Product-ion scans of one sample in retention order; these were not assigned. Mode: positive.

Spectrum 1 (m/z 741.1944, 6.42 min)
ProductMz | 147.0638 | 149.0452 | 167.0525 | 221.0837 | 225.0402 | 239.0937 | 240.0990 | 281.0532 | 282.0501 | 285.0134 | 295.1044 | 299.0621 | 300.0612 | 301.0612 | 341.0158 | 342.0197 | 344.9763 | 355.0722 | 356.0684 | 357.0698 | 359.0274 | 360.0168 | 360.0316 | 361.0246 | 369.1190 | 415.0379 | 416.0405 | 417.0401 | 429.0908 | 430.0912 | 431.0760 | 432.0903 | 503.1069 | 504.1090 | 505.1116 | 506.1045
Abundance | 60 | 121 | 63 | 129 | 173 | 265 | 88 | 189 | 105 | 66 | 73 | 1000 | 268 | 148 | 124 | 53 | 65 | 300 | 123 | 106 | 340 | 54 | 59 | 60 | 67 | 233 | 86 | 97 | 472 | 148 | 104 | 44 | 811 | 284 | 184 | 60

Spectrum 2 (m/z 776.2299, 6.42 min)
ProductMz | 111.0632 | 149.0414 | 207.0294 | 223.0597 | 224.0634 | 224.0972 | 225.0389 | 239.0905 | 266.9962 | 281.0486 | 285.0087 | 287.0053 | 297.0800 | 298.0857 | 299.0619 | 341.0197 | 355.0726 | 356.0736 | 357.0690 | 359.0295 | 360.0237 | 371.1020 | 372.1043 | 373.1025 | 374.0938 | 429.0909 | 430.0919 | 431.0891 | 445.1217 | 446.1234 | 447.1140 | 503.1063 | 504.1317 | 505.1081 | 519.1405 | 732.0271
Abundance | 71 | 54 | 54 | 337 | 67 | 63 | 124 | 57 | 65 | 139 | 139 | 50 | 250 | 150 | 540 | 70 | 702 | 266 | 86 | 131 | 83 | 1000 | 503 | 243 | 61 | 307 | 124 | 178 | 362 | 131 | 92 | 141 | 65 | 89 | 152 | 51

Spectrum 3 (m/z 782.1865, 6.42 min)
ProductMz | 124.0816 | 184.0713 | 198.0008 | 224.0491 | 283.0577 | 285.0173 | 287.0107 | 288.0021 | 299.0804 | 300.0691 | 302.0573 | 337.1143 | 355.0673 | 356.0680 | 357.0669 | 359.0316 | 361.0346 | 371.1094 | 372.1057 | 373.1079 | 374.1042 | 375.0991 | 418.0430 | 430.0923 | 431.0835 | 446.1176 | 447.1150 | 448.1198 | 503.1028 | 505.1003 | 506.1125 | 739.4863 | 779.2284 | 779.3272 | 780.2145 | 782.1801
Abundance | 103 | 78 | 103 | 82 | 88 | 172 | 125 | 78 | 342 | 113 | 150 | 125 | 232 | 411 | 307 | 235 | 82 | 185 | 454 | 495 | 176 | 100 | 88 | 204 | 110 | 132 | 97 | 103 | 147 | 235 | 103 | 82 | 113 | 88 | 107 | 1000

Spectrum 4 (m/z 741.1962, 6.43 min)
ProductMz | 149.0425 | 167.0541 | 221.0756 | 225.0441 | 239.0945 | 240.0960 | 241.0975 | 266.9945 | 281.0486 | 284.9920 | 299.0616 | 300.0645 | 301.0571 | 337.1102 | 341.0181 | 344.9778 | 346.9729 | 355.0695 | 356.0685 | 357.0608 | 359.0315 | 360.0283 | 369.1255 | 373.0779 | 415.0336 | 416.0387 | 417.0371 | 429.0903 | 430.0952 | 431.0804 | 503.1057 | 504.0288 | 504.1120 | 505.1033 | 506.1095 | 663.4574
Abundance | 114 | 192 | 71 | 120 | 361 | 85 | 123 | 76 | 269 | 94 | 1000 | 249 | 225 | 89 | 174 | 154 | 143 | 521 | 94 | 147 | 583 | 147 | 151 | 85 | 339 | 203 | 94 | 432 | 182 | 132 | 813 | 73 | 347 | 450 | 131 | 89

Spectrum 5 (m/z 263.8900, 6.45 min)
ProductMz | 102.9613 | 124.9579 | 149.9527 | 157.1021 | 164.0604 | 170.0655 | 194.8724 | 211.8959 | 216.8791 | 218.8921 | 220.0244 | 229.0395 | 230.8941 | 231.8737 | 234.8974 | 236.8942 | 237.9014 | 238.9109 | 243.0907 | 245.8892 | 261.1239 | 262.1355 | 263.8867
Abundance | 141 | 101 | 72 | 82 | 62 | 72 | 65 | 88 | 118 | 141 | 59 | 59 | 72 | 78 | 52 | 121 | 78 | 62 | 121 | 111 | 59 | 1000 | 212

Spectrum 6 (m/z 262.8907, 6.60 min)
ProductMz | 230.8664 | 261.1324
Abundance | 48 | 1000

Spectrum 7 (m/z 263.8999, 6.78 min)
ProductMz | 118.9618 | 134.9760 | 136.0709 | 165.1225 | 191.8898 | 209.8778 | 217.8706 | 218.1286 | 219.8828 | 222.8789 | 233.8677 | 234.8980 | 235.8920 | 236.9049 | 238.8807 | 244.8926 | 246.8962 | 247.8853 | 252.9107 | 253.9144 | 255.0028 | 262.0805 | 262.1356 | 262.1924
Abundance | 60 | 79 | 86 | 95 | 70 | 83 | 79 | 76 | 60 | 108 | 57 | 206 | 108 | 73 | 86 | 114 | 73 | 54 | 311 | 178 | 133 | 51 | 1000 | 63

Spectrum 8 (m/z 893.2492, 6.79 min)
ProductMz | 148.0809 | 149.0457 | 167.0580 | 223.0628 | 240.0990 | 281.0514 | 285.0073 | 295.1053 | 297.0859 | 299.0635 | 340.0086 | 341.0139 | 345.9758 | 355.0386 | 355.0716 | 356.0754 | 357.0493 | 359.0265 | 371.1039 | 373.1008 | 429.0940 | 430.0895 | 445.1225 | 446.1199 | 452.0424 | 503.1072 | 504.1086 | 505.1129 | 519.1227 | 551.0090 | 577.1127 | 578.1404 | 815.1928 | 816.2116 | 876.2428 | 877.2386
Abundance | 92 | 92 | 197 | 184 | 105 | 115 | 178 | 115 | 174 | 345 | 102 | 234 | 89 | 201 | 951 | 342 | 102 | 273 | 1000 | 253 | 441 | 454 | 546 | 237 | 92 | 250 | 138 | 115 | 102 | 99 | 158 | 141 | 118 | 112 | 105 | 92

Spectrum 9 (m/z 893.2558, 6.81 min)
ProductMz | 167.0521 | 223.0637 | 239.0958 | 267.0018 | 281.0526 | 285.0106 | 297.0805 | 299.0632 | 300.0673 | 301.0590 | 341.0185 | 355.0719 | 356.0689 | 357.0681 | 359.0319 | 371.1016 | 372.1052 | 373.0946 | 374.1044 | 415.0338 | 417.0356 | 429.0887 | 430.0868 | 431.0871 | 445.1236 | 446.1237 | 447.1201 | 503.1005 | 504.1096 | 519.1367 | 577.1313 | 579.1265 | 815.2123 | 816.2195 | 817.2160 | 875.2461
Abundance | 79 | 190 | 110 | 87 | 129 | 94 | 209 | 356 | 63 | 79 | 55 | 1000 | 335 | 118 | 165 | 778 | 256 | 236 | 63 | 68 | 63 | 249 | 91 | 139 | 457 | 147 | 165 | 221 | 115 | 73 | 93 | 113 | 55 | 128 | 96 | 78

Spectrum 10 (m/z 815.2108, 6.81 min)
ProductMz | 150.0414 | 221.0869 | 225.0419 | 226.0475 | 227.0226 | 239.0914 | 240.0988 | 241.0958 | 281.0503 | 295.0955 | 296.1186 | 299.0630 | 300.0664 | 301.0684 | 303.1583 | 326.9746 | 344.9881 | 355.0706 | 356.0683 | 357.0694 | 358.0644 | 359.0279 | 359.0670 | 360.0291 | 369.1014 | 373.0809 | 374.0708 | 415.0363 | 416.0451 | 429.0885 | 430.1035 | 489.0458 | 503.1089 | 504.1043 | 506.0461 | 735.1346
Abundance | 74 | 149 | 146 | 57 | 57 | 196 | 93 | 77 | 118 | 65 | 60 | 235 | 115 | 103 | 50 | 50 | 76 | 1000 | 631 | 250 | 53 | 197 | 48 | 154 | 53 | 123 | 74 | 288 | 63 | 199 | 79 | 51 | 134 | 76 | 57 | 57

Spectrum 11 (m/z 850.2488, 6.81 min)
ProductMz | 147.0645 | 149.0441 | 221.0840 | 223.0639 | 224.0607 | 281.0536 | 285.0135 | 297.0798 | 298.0788 | 299.0634 | 300.0658 | 301.0613 | 303.0209 | 355.0685 | 356.0788 | 357.0670 | 358.0615 | 359.0279 | 360.0370 | 371.1031 | 372.1050 | 373.1030 | 415.0358 | 416.0395 | 429.0863 | 430.0992 | 431.0880 | 445.1233 | 446.1173 | 447.1110 | 447.1406 | 449.1245 | 519.1255 | 520.1440 | 537.1316 | 816.2076
Abundance | 85 | 78 | 105 | 406 | 55 | 160 | 152 | 138 | 74 | 154 | 108 | 104 | 75 | 1000 | 170 | 239 | 66 | 138 | 104 | 772 | 405 | 152 | 77 | 60 | 232 | 143 | 138 | 424 | 246 | 88 | 83 | 52 | 50 | 82 | 61 | 77

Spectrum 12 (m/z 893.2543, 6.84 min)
ProductMz | 167.0542 | 169.0522 | 223.0653 | 225.0422 | 225.0609 | 239.0896 | 281.0512 | 297.0861 | 299.0620 | 341.0249 | 355.0716 | 356.0716 | 357.0681 | 358.0646 | 359.0268 | 360.0263 | 371.1015 | 372.1045 | 373.0877 | 416.0405 | 420.9984 | 429.0919 | 430.0950 | 445.1239 | 446.1187 | 447.1152 | 448.1334 | 503.1096 | 504.1107 | 519.1406 | 579.1277 | 596.1609 | 815.2219 | 816.2184 | 817.2242 | 818.2095
Abundance | 118 | 79 | 285 | 87 | 79 | 143 | 272 | 104 | 470 | 96 | 1000 | 412 | 160 | 119 | 270 | 79 | 848 | 364 | 204 | 87 | 79 | 387 | 106 | 497 | 200 | 110 | 112 | 287 | 293 | 181 | 81 | 81 | 119 | 114 | 118 | 83

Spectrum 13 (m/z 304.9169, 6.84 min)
ProductMz | 117.9540 | 133.9742 | 139.1082 | 154.9855 | 175.8677 | 191.9016 | 194.8821 | 217.1041 | 219.8985 | 220.8971 | 232.8870 | 234.8722 | 234.8922 | 235.9162 | 236.8949 | 238.9030 | 244.8859 | 245.8907 | 248.1728 | 252.9097 | 253.8713 | 253.9102 | 254.9009 | 262.8912 | 263.2098 | 264.0194 | 268.8998 | 269.8933 | 270.9177 | 280.9021 | 281.8989 | 282.8961 | 290.0834 | 298.9097 | 300.9074 | 303.1613
Abundance | 152 | 110 | 110 | 146 | 140 | 171 | 104 | 171 | 311 | 122 | 293 | 140 | 531 | 183 | 384 | 275 | 110 | 110 | 122 | 659 | 134 | 116 | 122 | 958 | 116 | 116 | 183 | 140 | 152 | 1000 | 275 | 439 | 165 | 580 | 195 | 287

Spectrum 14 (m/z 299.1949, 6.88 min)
ProductMz | 162.9743 | 192.8698 | 195.1322 | 217.8887 | 223.0254 | 233.8983 | 234.9065 | 239.1497 | 241.8581 | 254.9028 | 256.9155 | 257.2573 | 258.1586 | 280.1857 | 283.1791 | 297.1229
Abundance | 400 | 292 | 431 | 277 | 277 | 677 | 308 | 1000 | 277 | 431 | 354 | 508 | 246 | 338 | 262 | 292

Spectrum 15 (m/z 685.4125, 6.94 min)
ProductMz | 133.9731 | 189.0511 | 225.0997 | 283.2258 | 291.0441 | 341.0402 | 347.1134 | 383.0631 | 412.7799 | 429.0244 | 448.2421 | 457.1901 | 513.1398 | 513.2619 | 514.2652 | 554.6498 | 557.6057 | 559.9745 | 569.3107 | 605.9982 | 619.0542 | 625.3118 | 625.3815 | 625.4557 | 625.5734 | 626.3350 | 626.4048 | 627.0601 | 627.3574 | 627.4072 | 628.3791 | 642.0338 | 647.3664 | 647.6517 | 648.3727 | 683.4182
Abundance | 98 | 79 | 85 | 66 | 73 | 69 | 57 | 63 | 60 | 57 | 73 | 107 | 76 | 259 | 63 | 66 | 88 | 79 | 306 | 101 | 63 | 60 | 1000 | 79 | 88 | 79 | 183 | 120 | 63 | 63 | 79 | 79 | 136 | 95 | 60 | 63

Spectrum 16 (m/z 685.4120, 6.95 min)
ProductMz | 135.9662 | 159.0993 | 191.1863 | 317.0933 | 334.8110 | 367.8486 | 381.1577 | 384.3401 | 401.1317 | 402.1399 | 457.1880 | 513.2498 | 514.2693 | 558.0291 | 569.3170 | 570.2960 | 570.3240 | 588.6082 | 619.0125 | 623.3114 | 624.3795 | 625.3848 | 626.3256 | 626.3891 | 627.3935 | 628.3887 | 639.1026 | 644.5896 | 647.3851 | 659.9391 | 661.0147 | 662.8709 | 664.0115 | 665.9774 | 668.5053 | 683.3595
Abundance | 61 | 94 | 96 | 67 | 82 | 67 | 56 | 56 | 88 | 53 | 53 | 292 | 164 | 56 | 246 | 167 | 228 | 56 | 50 | 53 | 70 | 1000 | 56 | 234 | 79 | 50 | 53 | 53 | 199 | 56 | 76 | 61 | 56 | 61 | 50 | 82

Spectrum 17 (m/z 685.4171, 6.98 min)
ProductMz | 156.9864 | 190.8993 | 195.0160 | 216.9905 | 274.0587 | 314.1836 | 322.9470 | 332.9539 | 345.0726 | 391.3123 | 409.7979 | 418.9264 | 446.9804 | 457.2014 | 495.0569 | 513.2537 | 514.2476 | 515.2620 | 543.1476 | 558.2850 | 561.0845 | 569.3216 | 584.1057 | 590.8462 | 596.6346 | 625.0288 | 625.2756 | 625.3853 | 626.3670 | 627.3998 | 635.0359 | 640.9623 | 643.5680 | 663.0115 | 683.5071 | 685.4252
Abundance | 68 | 63 | 54 | 63 | 63 | 54 | 80 | 80 | 91 | 57 | 68 | 57 | 71 | 60 | 57 | 208 | 94 | 63 | 74 | 60 | 88 | 342 | 57 | 80 | 66 | 68 | 88 | 1000 | 382 | 97 | 63 | 71 | 54 | 74 | 60 | 217

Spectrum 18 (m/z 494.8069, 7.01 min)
ProductMz | 82.9385 | 85.0659 | 215.7982 | 249.0175 | 255.0793 | 265.2388 | 272.8058 | 272.9483 | 298.8852 | 307.7997 | 316.7939 | 318.7983 | 319.7984 | 336.8057 | 363.7961 | 364.7953 | 381.8038 | 383.8125 | 408.7806 | 408.8258 | 410.9688 | 411.7960 | 424.7960 | 426.7869 | 427.7970 | 444.8124 | 445.8348 | 453.7778 | 454.1760 | 456.3080 | 467.0463 | 471.8018 | 487.8222 | 489.8070 | 490.8119 | 491.8085
Abundance | 63 | 95 | 82 | 82 | 63 | 66 | 74 | 71 | 63 | 77 | 84 | 280 | 164 | 261 | 92 | 63 | 322 | 98 | 174 | 87 | 79 | 69 | 166 | 187 | 108 | 156 | 66 | 92 | 77 | 63 | 63 | 303 | 219 | 1000 | 124 | 66

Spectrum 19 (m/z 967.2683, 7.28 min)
ProductMz | 223.0617 | 225.0457 | 239.0967 | 266.9955 | 281.0475 | 285.0100 | 286.0045 | 297.0891 | 299.0622 | 355.0691 | 356.0706 | 357.0668 | 359.0302 | 360.0258 | 371.1016 | 372.1010 | 373.0544 | 373.0958 | 374.1039 | 429.0889 | 430.0898 | 431.0825 | 445.1171 | 446.1214 | 447.1151 | 503.1086 | 504.1097 | 519.1398 | 520.1423 | 521.1441 | 652.1685 | 668.1793 | 889.2327 | 890.2142 | 949.2548 | 950.2731
Abundance | 77 | 91 | 115 | 89 | 110 | 133 | 70 | 119 | 292 | 1000 | 444 | 242 | 247 | 125 | 885 | 470 | 77 | 253 | 115 | 859 | 289 | 317 | 531 | 223 | 146 | 218 | 70 | 119 | 103 | 124 | 100 | 72 | 121 | 119 | 159 | 91

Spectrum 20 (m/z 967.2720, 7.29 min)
ProductMz | 207.0294 | 221.0858 | 223.0643 | 225.0430 | 241.0952 | 281.0509 | 285.0099 | 297.0839 | 299.0621 | 300.0598 | 301.0601 | 341.0228 | 355.0734 | 356.0724 | 357.0693 | 359.0298 | 360.0306 | 371.1025 | 372.1046 | 373.1009 | 374.1205 | 429.0909 | 430.0919 | 431.0887 | 433.0826 | 445.1199 | 446.1227 | 448.1201 | 503.1096 | 505.1011 | 577.1337 | 653.1407 | 875.1853 | 889.2362 | 891.2293 | 950.3080
Abundance | 84 | 120 | 235 | 92 | 97 | 171 | 106 | 124 | 302 | 174 | 82 | 123 | 855 | 475 | 291 | 242 | 91 | 1000 | 437 | 132 | 89 | 912 | 422 | 279 | 97 | 338 | 306 | 124 | 241 | 113 | 97 | 85 | 84 | 141 | 104 | 103

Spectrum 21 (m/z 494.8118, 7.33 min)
ProductMz | 101.0562 | 112.9949 | 137.0711 | 151.0873 | 208.8855 | 211.8691 | 226.8904 | 235.1338 | 257.0699 | 259.7911 | 276.7812 | 283.7981 | 284.8142 | 285.8153 | 302.8003 | 305.8018 | 318.7922 | 319.7963 | 330.8142 | 336.8015 | 337.0251 | 337.7971 | 354.8128 | 363.7911 | 366.9207 | 379.8015 | 381.8009 | 404.9842 | 426.7955 | 427.8119 | 453.7905 | 465.7751 | 471.7953 | 487.8047 | 489.8082 | 490.8227
Abundance | 108 | 92 | 101 | 89 | 161 | 92 | 149 | 114 | 98 | 89 | 111 | 101 | 114 | 142 | 82 | 92 | 332 | 98 | 199 | 744 | 101 | 89 | 180 | 155 | 111 | 114 | 478 | 82 | 158 | 136 | 127 | 108 | 332 | 206 | 1000 | 117

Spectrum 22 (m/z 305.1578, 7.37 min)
ProductMz | 133.9274 | 157.0831 | 191.8899 | 193.9039 | 203.8762 | 209.8802 | 209.9005 | 210.8671 | 211.8665 | 211.8902 | 211.9145 | 219.9877 | 220.8756 | 222.8721 | 227.8886 | 234.8971 | 236.8976 | 238.8898 | 238.9117 | 247.0861 | 251.8867 | 252.9097 | 257.9001 | 258.8752 | 261.1345 | 262.8971 | 264.9771 | 269.9309 | 279.8755 | 280.8980 | 281.8975 | 282.8967 | 293.0533 | 298.9054 | 303.1307 | 305.1584
Abundance | 19 | 19 | 22 | 25 | 26 | 38 | 26 | 22 | 23 | 21 | 24 | 24 | 27 | 21 | 28 | 41 | 26 | 47 | 39 | 30 | 29 | 29 | 21 | 32 | 27 | 61 | 24 | 32 | 27 | 101 | 73 | 110 | 30 | 43 | 42 | 1000

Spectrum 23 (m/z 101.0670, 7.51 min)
ProductMz | 88.0200 | 90.9406 | 101.0666
Abundance | 36 | 53 | 1000

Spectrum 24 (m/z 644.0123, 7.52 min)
ProductMz | 115.9637 | 181.0089 | 234.8669 | 262.8805 | 271.7874 | 278.8000 | 288.8194 | 345.2169 | 361.0073 | 363.6858 | 382.8936 | 401.6579 | 406.2719 | 412.6725 | 433.2462 | 492.7267 | 524.7021 | 528.2980 | 532.2629 | 534.2125 | 539.7480 | 546.6923 | 550.6663 | 559.5544 | 573.6428 | 578.1838 | 604.1078 | 619.8155 | 644.0114
Abundance | 71 | 55 | 41 | 41 | 106 | 51 | 60 | 53 | 41 | 44 | 55 | 55 | 37 | 46 | 51 | 39 | 37 | 51 | 65 | 62 | 51 | 39 | 44 | 44 | 65 | 69 | 37 | 44 | 1000

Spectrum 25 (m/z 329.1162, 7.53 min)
ProductMz | 127.0696 | 153.9299 | 163.0697 | 171.9757 | 172.8609 | 183.8794 | 188.8686 | 190.8770 | 196.1116 | 202.8678 | 208.8879 | 217.8634 | 226.8987 | 238.9054 | 246.8889 | 248.8630 | 254.8774 | 264.8783 | 265.8477 | 265.8825 | 271.0737 | 282.8822 | 283.8866 | 284.8834 | 288.0852 | 292.1923 | 299.0318 | 299.0687 | 300.0786 | 301.0916 | 304.9231 | 306.8442 | 314.0900 | 315.1002 | 316.3717 | 329.1153
Abundance | 43 | 36 | 50 | 49 | 55 | 52 | 47 | 66 | 39 | 68 | 57 | 39 | 41 | 47 | 36 | 57 | 39 | 76 | 38 | 47 | 126 | 164 | 38 | 123 | 52 | 38 | 39 | 293 | 80 | 39 | 43 | 41 | 546 | 90 | 44 | 1000

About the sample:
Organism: Homo sapiens
Acquired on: maXis
Sample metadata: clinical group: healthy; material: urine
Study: DrugMetabolism
Accession: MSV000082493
